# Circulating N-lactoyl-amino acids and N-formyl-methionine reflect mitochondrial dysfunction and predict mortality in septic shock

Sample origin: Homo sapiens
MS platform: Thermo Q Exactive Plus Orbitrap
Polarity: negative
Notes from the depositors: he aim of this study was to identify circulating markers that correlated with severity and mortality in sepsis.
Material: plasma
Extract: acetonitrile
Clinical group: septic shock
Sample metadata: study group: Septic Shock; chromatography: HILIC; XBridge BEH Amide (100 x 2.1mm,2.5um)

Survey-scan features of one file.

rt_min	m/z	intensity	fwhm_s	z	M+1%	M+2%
1.45	230.013	2.8e7	7	-	-	-
1.45	399.132	1.2e7	5	1	17	-
1.45	224.062	1.2e7	5	1	3	-
1.45	250.014	4.5e6	7	1	7	-
1.45	129.056	3.3e6	7	-	-	-
1.45	134.895	2.7e6	6	-	-	-
1.45	146.908	2.3e6	6	-	-	-
1.45	258.044	1.2e6	5	-	-	-
1.45	147.946	1.2e6	7	-	-	-
1.45	225.060	1.0e6	7	2	28	-
1.45	125.900	1.0e6	10	-	-	-
1.47	249.125	4.7e8	6	1	14	1
1.47	309.146	2.2e8	6	1	16	2
1.47	396.158	3.4e7	6	1	19	3
1.47	295.130	6.8e6	5	1	16	-
1.47	207.114	5.4e6	6	1	10	-
1.47	115.040	5.2e6	3	1	5	-
1.47	114.936	5.0e6	8	-	-	-
1.47	292.147	4.8e6	6	1	14	-
1.47	101.061	4.0e6	9	1	6	-
1.47	250.122	3.9e6	6	-	-	-
1.47	123.902	3.9e6	3	-	-	-
1.47	116.934	2.3e6	8	-	-	-
1.47	285.101	1.4e6	6	1	14	26
1.47	142.051	9.5e5	7	-	-	-
1.49	217.098	1.7e7	6	1	10	-
1.49	292.130	8.2e6	6	1	14	-
1.49	379.142	1.9e6	7	1	20	-
1.49	864.576	1.3e6	6	1	48	-
1.49	866.591	1.3e6	6	1	49	-
1.49	175.088	1.2e6	6	-	-	-
1.49	148.077	1.0e6	6	-	-	-
1.51	137.024	1.1e8	7	1	8	1
1.51	93.035	1.0e7	6	1	7	-
1.51	171.139	6.4e6	6	1	12	-
1.51	840.576	3.9e6	6	1	52	-
1.51	421.223	3.0e6	7	1	28	-
1.51	123.902	2.8e6	7	-	-	-
1.51	193.123	1.9e6	6	1	12	-
1.51	474.168	1.7e6	5	1	26	-
1.51	868.607	1.6e6	7	1	52	-
1.51	183.139	1.2e6	6	-	-	-
1.51	130.931	1.1e6	9	-	-	-
1.53	230.078	1.3e8	7	1	8	1
1.53	126.031	6.6e7	7	1	4	-
1.53	170.057	3.4e7	7	1	7	-
1.53	293.176	1.1e7	6	1	18	2
1.53	842.591	2.5e6	6	1	47	-
1.53	231.075	1.2e6	7	-	-	-
1.55	140.046	1.1e7	7	1	5	-
1.55	150.056	8.3e6	7	1	8	-
1.55	816.576	7.5e6	8	1	50	-
1.55	213.063	3.9e6	7	1	7	-
1.55	169.123	3.5e6	7	1	13	-
1.55	110.036	2.3e6	8	-	-	-
1.55	766.539	2.0e6	5	1	51	23
1.55	844.606	1.7e6	8	1	53	15
1.55	738.508	1.7e6	5	1	42	-
1.55	762.508	1.7e6	5	1	48	-
1.55	764.523	1.4e6	5	1	40	-
1.55	799.561	9.8e5	7	1	47	-
1.55	216.062	9.6e5	8	-	-	-
1.57	157.123	4.3e6	6	1	10	-
1.57	326.116	1.5e6	14	1	16	-
1.57	246.577	1.2e6	7	-	-	-
1.59	185.118	1.7e6	6	1	8	-
1.59	324.084	1.3e6	3	-	-	-
1.59	213.150	1.0e6	6	1	10	-
1.59	167.108	9.9e5	7	-	-	-
1.61	186.052	1.4e8	6	1	6	1
1.61	246.073	1.0e8	6	1	8	1
1.61	112.015	9.5e7	5	1	3	-
1.61	235.109	7.7e7	5	1	13	-
1.61	168.041	3.2e7	5	1	6	-
1.61	205.098	2.8e7	5	1	12	-
1.61	142.026	1.8e7	5	1	4	-
1.61	123.020	1.5e7	5	1	5	3
1.61	138.031	1.4e7	6	1	6	-
1.61	229.058	1.3e7	5	1	9	-
1.61	143.108	1.2e7	6	1	9	-
1.61	155.046	9.4e6	3	1	6	5
1.61	222.029	8.5e6	5	1	5	31
1.61	156.041	8.0e6	5	1	6	-
1.61	95.025	6.6e6	6	1	4	-
1.61	295.130	6.5e6	6	1	15	-
1.61	165.092	6.2e6	5	1	10	-
1.61	163.088	3.7e6	3	-	-	-
1.61	370.142	3.2e6	15	1	15	-
1.61	163.040	2.7e6	7	-	-	-
1.61	101.025	2.2e6	7	-	-	-
1.61	96.021	2.0e6	3	-	-	-
1.61	107.050	1.9e6	5	-	-	-
1.61	278.115	1.8e6	5	-	-	-
1.61	373.111	1.7e6	5	-	-	-
1.61	115.076	1.5e6	7	1	9	-
1.61	187.049	1.5e6	3	-	-	-
1.61	151.040	1.4e6	5	-	-	-
1.61	187.134	1.3e6	5	1	10	-
1.61	128.035	1.0e6	5	-	-	-
1.61	247.071	1.0e6	6	-	-	-
1.61	82.017	9.8e5	5	-	-	-
1.61	113.012	9.4e5	5	-	-	-
1.63	316.115	2.0e7	7	1	13	2
1.63	182.046	9.3e6	12	1	8	-
1.63	232.058	3.8e6	7	1	8	-
1.63	365.172	3.2e6	5	1	17	-
1.65	129.056	1.1e8	7	1	7	1
1.67	249.048	5.0e6	7	1	6	2
1.67	159.103	1.5e6	6	1	8	-
1.69	254.623	2.3e6	6	2	33	-
1.69	582.378	1.5e6	5	1	31	-
1.70	554.346	6.3e6	6	1	29	6
1.70	580.362	1.1e6	6	1	27	-
1.70	537.331	1.0e6	6	1	30	-
1.70	449.255	9.3e5	4	1	27	-
1.74	87.009	2.4e6	4	-	-	-
1.76	373.117	1.8e6	7	1	15	-
1.78	146.966	2.5e6	11	-	-	-
1.78	401.111	2.1e6	11	1	14	2
1.78	114.936	1.1e6	8	-	-	-
1.84	87.009	6.3e6	11	1	4	1
1.84	90.019	2.5e6	12	-	-	-
1.84	458.003	1.7e6	8	1	13	94
1.84	114.020	1.6e6	12	1	4	-
1.86	134.007	1.2e6	13	1	8	4
1.92	205.044	8.9e5	12	1	10	5
1.94	115.040	1.6e7	16	1	6	1
1.94	183.066	1.9e6	18	1	10	-
1.94	254.982	1.3e6	7	1	6	4
2.02	115.076	1.7e6	16	1	8	-
2.04	473.260	1.0e6	16	1	21	4
2.04	429.234	8.9e5	17	-	-	-
2.06	80.917	2.1e7	5	-	-	-
2.08	178.844	2.2e6	7	-	-	-
2.10	78.919	2.5e7	6	-	-	-
2.10	180.842	2.3e6	19	-	-	-
2.12	140.919	2.5e6	19	1	1	103
2.12	205.901	8.9e5	13	-	-	-
2.14	80.917	3.2e7	6	-	-	-
2.14	158.845	1.5e6	11	-	-	-
2.14	162.841	1.5e6	13	-	-	-
2.14	177.870	1.2e6	12	-	-	-
2.16	112.015	3.6e6	19	1	4	-
2.16	160.843	3.0e6	13	-	-	-
2.16	180.827	3.0e6	14	-	-	-
2.18	182.825	5.9e6	14	-	-	-
2.18	184.823	2.9e6	14	-	-	-
2.18	72.993	1.2e6	17	1	3	-
2.18	100.004	1.0e6	14	-	-	-
2.22	121.029	1.5e6	19	1	8	-
2.24	80.917	3.2e7	8	-	-	-
2.24	78.919	2.7e7	14	-	-	-
2.24	273.972	1.5e6	12	1	9	98
2.24	151.051	1.3e6	12	1	9	-
2.24	189.004	1.2e6	18	1	6	-
2.30	80.917	1.6e7	6	-	-	-
2.30	254.623	1.0e6	22	2	28	-
2.32	101.025	4.5e6	17	1	4	1
2.32	554.346	1.5e6	24	1	27	6
2.32	107.050	1.1e6	17	-	-	-
2.39	101.061	1.6e6	67	-	-	-
2.41	141.017	3.3e6	50	-	-	-
2.49	194.046	1.0e7	19	1	10	1
2.52	131.071	2.7e6	20	1	7	-
2.52	94.981	2.6e6	5	-	-	-
2.54	87.009	1.5e6	4	-	-	-
2.56	90.019	3.3e6	4	-	-	-
2.56	115.040	1.2e6	9	1	5	-
2.58	94.981	4.7e6	8	-	-	-
2.58	75.009	2.9e6	11	1	2	-
2.58	172.958	2.7e6	10	-	-	-
2.58	116.929	2.3e6	17	-	-	-
2.58	103.004	1.9e6	14	-	-	-
2.58	119.017	1.4e6	10	1	4	4
2.58	277.086	1.3e6	10	1	10	4
2.58	155.002	1.2e6	28	1	3	3
2.60	87.009	5.8e7	16	1	3	1
2.60	90.019	2.3e7	4	-	-	-
2.62	149.028	1.2e6	9	1	7	6
2.64	113.024	8.9e5	18	1	7	-
2.66	90.019	2.5e7	18	-	-	-
2.66	85.005	1.2e6	70	-	-	-
2.68	213.017	1.1e6	11	1	7	31
2.75	140.047	5.5e6	25	1	6	-
2.77	184.036	4.0e6	24	1	7	-
2.77	110.036	9.1e5	11	-	-	-
2.85	117.056	1.1e7	25	1	6	-
2.96	141.017	3.4e6	19	-	-	-
2.96	83.025	1.2e6	58	-	-	-
3.05	216.034	3.1e6	14	1	8	5
3.11	141.017	4.0e6	12	-	-	-
3.13	92.928	2.7e6	4	-	-	-
3.17	89.025	1.5e6	5	-	-	-
3.17	152.884	1.0e6	10	-	-	-
3.17	150.887	1.0e6	8	-	-	-
3.17	288.922	9.1e5	7	1	5	35
3.19	135.031	9.5e6	8	1	6	-
3.19	92.928	9.3e6	12	-	-	-
3.19	94.925	6.4e6	14	-	-	-
3.19	171.008	1.5e6	6	1	4	35
3.19	96.922	1.1e6	18	-	-	-
3.21	279.039	3.7e7	7	1	9	32
3.21	191.020	1.6e7	13	1	7	2
3.21	238.049	3.7e6	8	1	9	31
3.21	243.062	3.5e6	9	1	10	-
3.21	221.030	1.5e6	11	1	7	-
3.21	294.993	1.3e6	8	1	7	5
3.21	96.970	8.9e5	13	-	-	-
3.23	404.103	1.3e7	11	1	17	32
3.23	129.019	1.2e7	12	1	6	1
3.23	368.126	9.5e6	12	1	17	2
3.23	134.895	2.9e6	15	-	-	-
3.23	162.842	2.2e6	13	-	-	-
3.23	89.025	2.2e6	18	-	-	-
3.23	117.019	1.9e6	13	1	4	-
3.23	164.840	1.8e6	14	-	-	-
3.23	177.023	1.1e6	12	1	7	5
3.23	208.935	9.5e5	13	-	-	-
3.25	178.051	1.6e7	9	1	10	-
3.25	324.100	2.9e6	14	1	15	2
3.25	360.077	2.4e6	12	1	13	33
3.27	112.052	1.3e7	9	1	4	-
3.27	148.028	7.1e6	8	1	5	35
3.27	181.051	4.2e6	12	1	10	-
3.41	281.055	5.7e6	10	1	10	32
3.43	157.037	1.1e6	5	1	6	-
3.47	305.055	1.4e6	10	1	12	32
3.53	92.035	1.8e6	8	-	-	-
3.55	94.925	2.6e6	10	-	-	-
3.62	75.009	1.8e6	9	-	-	-
3.64	103.040	2.3e6	9	-	-	-
3.64	102.020	1.9e6	6	-	-	-
3.70	103.040	3.4e6	4	-	-	-
3.70	106.059	8.9e5	7	-	-	-
3.72	263.104	5.1e6	5	1	14	-
3.72	72.943	9.7e5	26	-	-	-
3.72	151.026	9.6e5	11	1	6	-
3.74	102.020	3.5e6	7	1	7	4
3.74	311.071	1.3e6	6	1	14	-
3.74	116.035	1.3e6	12	1	9	7
3.74	182.028	1.0e6	5	-	-	-
3.74	142.051	9.0e5	14	1	12	-
3.74	128.035	9.0e5	10	1	4	-
3.76	103.040	6.3e7	4	1	4	1
3.76	124.991	1.4e7	5	1	2	4
3.76	170.082	8.0e6	5	1	8	-
3.76	215.073	6.9e6	5	1	9	-
3.76	92.928	5.8e6	28	-	-	-
3.76	218.092	5.5e6	5	1	9	-
3.76	92.035	4.8e6	19	-	-	-
3.76	94.925	4.0e6	7	-	-	-
3.76	327.072	3.3e6	5	1	15	-
3.76	75.009	3.1e6	12	1	3	17
3.76	101.025	2.3e6	6	1	4	11
3.76	93.997	2.1e6	4	-	-	-
3.76	255.233	1.7e6	22	1	17	-
3.76	214.077	1.6e6	4	-	-	-
3.76	217.096	1.3e6	4	-	-	-
3.76	73.030	1.2e6	16	-	-	-
3.76	300.039	1.1e6	6	1	8	-
3.76	107.062	1.0e6	5	-	-	-
3.76	221.111	9.4e5	4	-	-	-
3.78	89.025	6.0e6	22	-	-	-
3.78	262.014	4.2e6	6	2	22	-
3.78	85.005	1.0e6	43	-	-	-
3.80	194.046	9.3e6	5	1	9	-
3.82	141.017	2.4e6	6	-	-	-
3.84	225.024	2.6e6	9	1	3	3
3.86	262.039	1.4e6	6	1	8	-
3.86	208.935	1.0e6	6	-	-	-
3.88	92.928	1.2e7	10	-	-	-
3.88	94.925	8.1e6	10	-	-	-
3.88	134.895	7.2e6	9	-	-	-
3.88	164.839	4.3e6	8	-	-	-
3.88	162.842	4.1e6	9	-	-	-
3.88	511.291	3.1e6	5	1	29	-
3.88	136.892	2.3e6	9	-	-	-
3.88	96.922	1.5e6	11	-	-	-
3.88	116.929	1.1e6	15	-	-	-
3.88	194.906	1.1e6	11	-	-	-
3.90	166.835	2.1e6	8	-	-	-
3.90	96.970	1.1e6	16	-	-	-
3.90	269.067	9.9e5	5	-	-	-
3.92	525.271	2.5e6	6	1	30	6
3.92	82.954	1.4e6	13	-	-	-
3.92	117.056	1.1e6	5	1	6	-
3.92	268.801	9.4e5	9	-	-	-
3.95	129.019	2.4e6	8	1	5	-
3.99	427.136	1.2e6	5	1	22	-
4.03	300.040	9.1e5	6	1	8	-
4.05	165.019	1.2e6	5	-	-	-
4.07	203.083	1.3e7	6	1	12	-
4.07	87.045	2.2e6	6	-	-	-
4.07	261.041	1.1e6	7	-	-	-
4.07	129.019	1.1e6	7	-	-	-
4.09	216.981	2.8e6	5	1	7	-
4.11	89.025	8.0e8	5	1	3	1
4.11	164.072	6.8e7	7	1	9	-
4.11	199.038	2.8e7	8	1	6	32
4.11	261.079	6.9e6	6	1	11	2
4.11	163.061	4.3e6	8	1	11	7
4.11	253.093	3.5e6	6	1	15	-
4.11	264.089	3.4e6	6	1	6	-
4.11	260.082	1.6e6	6	1	15	46
4.11	147.045	1.3e6	8	1	10	-
4.11	215.033	1.2e6	7	-	-	-
4.13	92.035	4.3e8	6	1	0	1
4.13	187.042	3.2e7	7	1	6	1
4.13	190.052	2.9e7	7	1	4	1
4.13	223.082	2.0e7	8	1	9	1
4.13	186.046	8.3e6	7	1	10	22
4.13	189.056	7.1e6	7	-	-	-
4.13	193.062	6.3e6	7	-	-	-
4.13	221.012	2.7e6	5	-	-	-
4.13	357.067	2.3e6	7	1	8	-
4.13	224.022	2.2e6	6	-	-	-
4.13	182.066	2.2e6	6	-	-	-
4.13	179.056	2.1e6	7	-	-	-
4.13	256.103	1.9e6	6	1	9	-
4.13	425.147	1.8e6	6	1	18	-
4.13	204.048	1.7e6	8	-	-	-
4.13	192.066	1.7e6	6	-	-	-
4.13	328.140	1.6e6	6	1	14	-
4.13	206.067	1.4e6	8	1	8	-
4.13	90.019	1.2e6	8	-	-	-
4.13	71.014	9.9e5	7	-	-	-
4.13	222.030	9.2e5	6	1	11	25
4.15	515.271	2.0e6	6	1	25	-
4.15	186.077	1.7e6	5	-	-	-
4.15	559.297	9.0e5	5	-	-	-
4.17	89.025	6.5e8	6	1	4	1
4.17	105.047	2.0e7	6	1	2	-
4.17	471.245	3.5e6	6	1	22	5
4.17	87.009	2.4e6	13	-	-	-
4.17	203.064	1.6e6	5	-	-	-
4.17	171.027	1.0e6	13	-	-	-
4.19	160.062	1.6e6	5	-	-	-
4.21	427.219	6.4e6	5	1	19	4
4.23	383.193	9.7e6	5	1	18	3
4.25	89.025	1.4e8	5	-	-	-
4.25	130.087	8.3e7	6	1	0	-
4.25	189.041	2.9e7	5	1	8	1
4.25	103.040	1.2e7	6	1	4	-
4.25	339.166	9.3e6	5	1	16	2
4.25	131.091	5.3e6	6	1	2	-
4.25	201.058	1.7e6	6	-	-	-
4.26	141.017	5.6e6	9	-	-	-
4.26	295.140	4.9e6	6	1	13	-
4.26	188.093	1.3e6	5	1	10	-
4.28	130.051	6.6e6	6	1	5	-
4.28	135.068	1.7e6	5	-	-	-
4.28	88.041	1.7e6	6	-	-	-
4.28	269.055	1.2e6	6	1	9	33
4.28	210.088	1.0e6	5	-	-	-
4.30	243.062	1.5e7	6	1	9	1
4.32	89.025	5.9e7	8	-	-	-
4.32	251.114	3.0e6	5	1	11	4
4.36	183.016	1.7e7	8	1	6	1
4.36	218.103	5.3e6	5	1	9	-
4.36	83.025	1.2e6	69	-	-	-
4.38	165.005	1.4e6	7	1	6	-
4.38	207.087	1.2e6	5	-	-	-
4.40	149.045	3.2e6	11	1	6	-
4.40	158.082	1.1e6	5	1	6	-
4.46	346.089	3.8e6	6	1	12	-
4.48	160.062	4.6e6	6	1	7	-
4.50	141.017	7.0e6	26	-	-	-
4.50	256.059	3.4e6	7	1	9	33
4.50	187.038	1.4e6	6	1	5	31
4.52	89.025	1.6e7	14	-	-	-
4.52	151.061	3.5e6	6	1	5	-
4.52	137.036	3.3e6	5	1	6	-
4.52	93.046	9.2e5	5	-	-	-
4.55	148.044	6.2e6	4	-	-	-
4.55	116.035	4.5e6	5	1	5	-
4.55	130.051	1.5e6	5	1	6	-
4.59	119.035	1.3e7	6	1	5	1
4.59	207.051	2.3e6	6	1	8	-
4.59	144.030	1.1e6	8	1	4	-
4.61	92.035	6.5e6	6	-	-	-
4.61	151.007	2.7e6	10	1	4	5
4.63	394.029	6.7e6	6	1	14	9
4.63	350.039	4.1e6	6	1	12	9
4.63	454.050	3.4e6	6	1	18	7
4.63	239.025	2.6e6	6	1	8	5
4.63	539.139	1.1e6	6	1	23	6
4.76	165.005	1.0e7	8	1	6	1
4.78	182.032	1.2e8	9	1	6	1
4.78	180.067	1.9e7	7	1	10	1
4.78	139.026	1.4e7	8	1	4	1
4.78	387.053	3.7e6	7	1	9	2
4.78	96.021	2.6e6	8	1	3	-
4.78	183.029	2.1e6	8	1	5	-
4.78	592.074	1.0e6	7	1	18	-
4.78	103.004	1.0e6	24	-	-	-
4.84	199.969	3.1e7	6	1	3	9
4.84	326.088	6.2e6	6	1	16	2
4.84	82.954	8.9e5	9	-	-	-
4.86	116.072	7.0e7	6	1	5	-
4.86	141.017	6.5e6	9	-	-	-
